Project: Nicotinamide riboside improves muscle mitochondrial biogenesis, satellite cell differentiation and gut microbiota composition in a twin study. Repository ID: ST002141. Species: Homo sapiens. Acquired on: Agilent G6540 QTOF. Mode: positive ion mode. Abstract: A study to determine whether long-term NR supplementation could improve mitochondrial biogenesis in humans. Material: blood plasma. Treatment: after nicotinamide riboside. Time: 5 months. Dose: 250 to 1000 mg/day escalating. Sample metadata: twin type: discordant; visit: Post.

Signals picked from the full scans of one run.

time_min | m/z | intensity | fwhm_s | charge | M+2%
10.83 | 764.677 | 5.1e2 | 4 | - | -
10.84 | 820.737 | 9.3e2 | 6 | 1 | -
10.84 | 806.722 | 8.7e2 | 8 | 1 | -
10.84 | 818.722 | 8.3e2 | 8 | - | -
10.84 | 700.626 | 7.6e2 | 7 | 1 | -
10.84 | 771.797 | 5.6e2 | 6 | - | -
10.84 | 702.534 | 5.3e2 | 5 | - | -
10.84 | 841.831 | 4.8e2 | 6 | - | -
10.84 | 843.813 | 4.5e2 | 6 | - | -
10.84 | 902.891 | 4.3e2 | 7 | 1 | -
10.85 | 270.118 | 6.3e2 | 17 | - | -
10.85 | 683.599 | 5.5e2 | 4 | - | -
10.85 | 211.087 | 5.0e2 | 18 | - | -
10.85 | 790.691 | 4.9e2 | 4 | - | -
10.85 | 818.834 | 4.5e2 | 8 | - | -
10.85 | 899.877 | 4.3e2 | 7 | - | -
10.85 | 899.781 | 4.1e2 | 10 | - | -
10.85 | 872.767 | 4.1e2 | 7 | 1 | -
10.87 | 846.755 | 7.7e2 | 8 | 1 | -
10.87 | 848.768 | 5.7e2 | 9 | - | -
10.87 | 708.509 | 5.4e2 | 20 | - | -
10.87 | 794.718 | 5.3e2 | 9 | - | -
10.87 | 149.022 | 5.2e2 | 3 | - | -
10.87 | 832.741 | 4.9e2 | 8 | - | -
10.87 | 876.878 | 4.6e2 | 4 | - | -
10.87 | 843.853 | 4.1e2 | 9 | - | -
10.88 | 251.153 | 5.8e2 | 6 | - | -
10.88 | 834.751 | 5.6e2 | 7 | 1 | -
10.88 | 808.737 | 5.2e2 | 7 | - | -
10.88 | 773.810 | 4.5e2 | 4 | - | -
10.88 | 796.730 | 4.5e2 | 4 | - | -
10.89 | 223.154 | 5.3e2 | 6 | - | -
10.89 | 394.166 | 5.2e2 | 9 | - | -
10.89 | 59.060 | 5.2e2 | 12 | - | -
10.89 | 822.750 | 4.0e2 | 9 | - | -
10.90 | 898.785 | 5.4e2 | 9 | - | -
10.90 | 107.070 | 4.4e2 | 9 | - | -
10.91 | 137.070 | 6.8e2 | 4 | - | -
10.91 | 900.794 | 4.8e2 | 9 | - | -
10.91 | 902.817 | 4.2e2 | 9 | - | -
